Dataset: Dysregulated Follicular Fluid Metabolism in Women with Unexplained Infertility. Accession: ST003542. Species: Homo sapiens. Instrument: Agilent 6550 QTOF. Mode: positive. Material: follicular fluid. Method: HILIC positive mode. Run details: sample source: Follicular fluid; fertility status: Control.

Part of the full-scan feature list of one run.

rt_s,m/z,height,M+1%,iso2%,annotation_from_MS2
834,219.0953,1.6e4,-,-,
834,187.1052,8.9e3,-,-,
838,118.0853,8.1e4,7,6,
844,347.1527,4.7e4,22,4,
853,162.0738,1.6e4,8,-,
853,144.0635,9.6e3,-,-,
857,188.0896,1.1e4,-,-,
857,154.0480,9.8e3,-,-,
862,365.1156,1.4e4,16,-,
866,292.1001,1.8e5,13,3,
866,310.1108,1.4e5,12,3,
870,280.1011,1.1e4,13,-,
874,276.1166,1.9e5,11,2,C10H18N3O6+
874,147.0747,5.4e4,-,-,
874,219.0953,4.0e4,10,-,
888,148.0590,3.2e5,6,1,
888,130.0486,2.5e5,5,1,
888,102.0535,4.5e4,5,-,
892,381.1472,1.0e4,17,-,
900,438.1678,1.1e4,20,-,
910,205.0798,2.1e4,9,-,
928,368.0937,1.2e4,16,-,
933,278.0842,3.0e4,14,-,
933,296.0957,1.4e4,13,-,
933,260.0744,8.9e3,-,-,
955,275.1320,3.8e4,11,-,
961,291.1274,9.3e4,11,-,
969,134.0431,1.4e4,14,-,
988,606.2510,1.6e4,-,-,
988,175.0880,1.5e4,-,-,
991,607.2599,9.1e4,-,-,C33H39N2O9+
991,608.2655,6.6e4,-,-,
991,158.0614,2.1e4,-,-,
991,274.2712,1.9e4,20,-,
991,601.4359,1.0e4,-,-,
997,816.6341,6.0e4,41,-,
997,728.5821,5.5e4,38,-,
997,860.6598,5.5e4,46,-,
997,904.6859,4.5e4,44,-,
997,549.4108,3.4e4,58,-,
997,593.4370,3.4e4,64,-,
997,615.4502,3.3e4,64,-,
997,571.4241,3.3e4,64,-,
997,948.7119,3.3e4,-,-,
997,527.3985,3.0e4,-,-,
997,637.4624,2.7e4,-,-,
997,505.3848,2.4e4,-,-,
997,992.7372,2.4e4,-,-,
997,659.4756,2.1e4,-,-,
997,681.4881,1.8e4,73,-,
997,323.1726,1.5e4,29,-,
997,483.3720,1.5e4,-,-,
997,703.5008,1.4e4,-,-,
997,369.3800,1.3e4,25,-,
1000,419.3122,2.6e5,24,-,
1000,460.3292,1.9e5,30,5,
1000,338.3383,7.6e4,20,-,
1000,391.2805,7.2e4,25,-,
1000,459.3209,7.0e4,-,-,
1000,441.2933,6.0e4,27,-,
1000,772.6082,5.7e4,41,-,
1000,684.5559,4.8e4,-,-,
1000,640.5301,4.3e4,-,-,
1000,596.5042,3.4e4,-,-,
1000,116.1056,2.9e4,-,-,
1000,127.1465,2.8e4,-,-,
1000,552.4783,2.7e4,-,-,
1000,413.2620,2.2e4,-,-,
1000,149.0222,2.1e4,10,-,
1000,275.1615,2.1e4,-,-,
1000,458.3128,1.7e4,-,-,
1000,303.1860,1.4e4,-,-,
1000,269.1985,1.3e4,-,-,
1004,488.3899,4.6e4,-,-,
1004,447.3426,3.5e4,26,-,
1004,327.2497,3.2e4,-,-,
1004,493.3472,1.5e4,-,-,
1008,516.4199,1.9e4,-,-,
1008,531.4023,1.8e4,34,-,
1008,536.3591,1.7e4,-,-,
1008,469.3242,1.1e4,-,-,
1008,355.2806,8.6e3,-,-,
1017,537.5308,1.8e5,32,6,
1017,663.4478,6.0e4,43,11,C42H64O4P+
1017,652.6285,1.1e4,42,-,
1017,778.5462,1.1e4,52,21,
1017,415.1399,8.7e3,34,-,
1021,786.5934,9.6e3,49,20,
1021,680.6594,9.5e3,46,-,
1025,565.5620,1.5e5,37,6,
1025,250.9850,1.9e4,-,-,
1025,647.4526,1.8e4,42,-,
1030,593.5922,2.6e4,44,8,
1030,814.6248,1.9e4,50,-,
1030,587.5426,1.6e4,41,9,
1033,382.8619,1.6e4,-,-,
1033,262.9042,1.4e4,-,-,
1038,320.1602,2.1e4,21,-,
1038,257.1984,1.9e4,18,-,
1038,405.2124,8.8e3,27,-,
1041,217.1680,3.6e5,14,-,
1041,212.0925,8.6e4,12,-,
1041,297.1448,5.4e4,17,-,
1041,279.1343,4.6e4,18,-,
1041,336.1555,2.7e4,-,-,
1041,240.1234,1.5e4,19,-,
1041,265.1184,1.5e4,-,-,
1041,368.1810,1.4e4,-,-,
1041,334.1760,1.2e4,24,-,
1041,142.9462,9.6e3,-,-,
1041,252.1596,9.2e3,22,-,
1041,271.2139,8.7e3,18,-,
1045,350.1707,3.8e4,-,-,
1045,164.9278,2.5e4,-,-,
1045,364.1863,1.1e4,27,-,
1045,421.2072,1.0e4,28,-,
1045,391.1967,8.5e3,26,-,
1049,249.0742,1.1e5,-,-,
1049,333.1055,1.5e4,-,-,
1054,355.0156,1.2e4,-,-,
1054,901.7171,1.1e4,55,-,
1057,114.0897,8.0e4,8,-,
1057,898.7761,3.1e4,52,-,
1057,896.7612,1.6e4,59,-,
1057,903.7307,1.5e4,54,-,
1057,872.7614,1.1e4,62,-,
1057,820.7305,1.1e4,53,-,
1057,808.7305,1.0e4,57,-,
1057,794.7150,9.5e3,53,-,
1057,905.7463,8.7e3,57,-,
1062,609.2755,1.3e5,33,6,C33H41N2O9+
1062,455.1142,7.6e4,23,8,
1062,900.7915,2.6e4,53,-,
1062,874.7767,2.0e4,50,-,
1062,848.7620,1.8e4,53,-,
1062,822.7457,1.8e4,49,-,
1062,454.1177,1.6e4,-,-,
1062,469.1295,1.3e4,27,-,
1062,796.7300,1.2e4,47,-,
1062,836.7610,1.1e4,54,-,
1062,361.0907,1.0e4,-,-,
1062,810.7454,1.0e4,50,-,
1062,463.0996,8.9e3,-,-,
1065,876.7926,2.9e4,50,-,
1065,850.7771,2.5e4,51,27,
1065,902.8072,2.3e4,56,-,
1065,824.7609,1.3e4,48,-,
1074,200.0921,1.6e4,-,-,
1192,221.0192,9.3e3,-,-,
1321,250.9857,2.8e5,2,-,
1321,272.9670,1.1e5,-,-,
1321,294.9489,8.7e4,-,-,
1321,310.9223,3.1e4,-,-,
1321,265.0007,3.0e4,-,-,
1321,223.9745,1.5e4,-,-,
1326,241.1459,4.7e4,14,6,
1349,357.1437,2.5e4,17,-,
1349,371.1591,2.2e4,20,-,
1349,373.1175,9.7e3,20,-,
1354,343.1278,1.1e4,19,-,
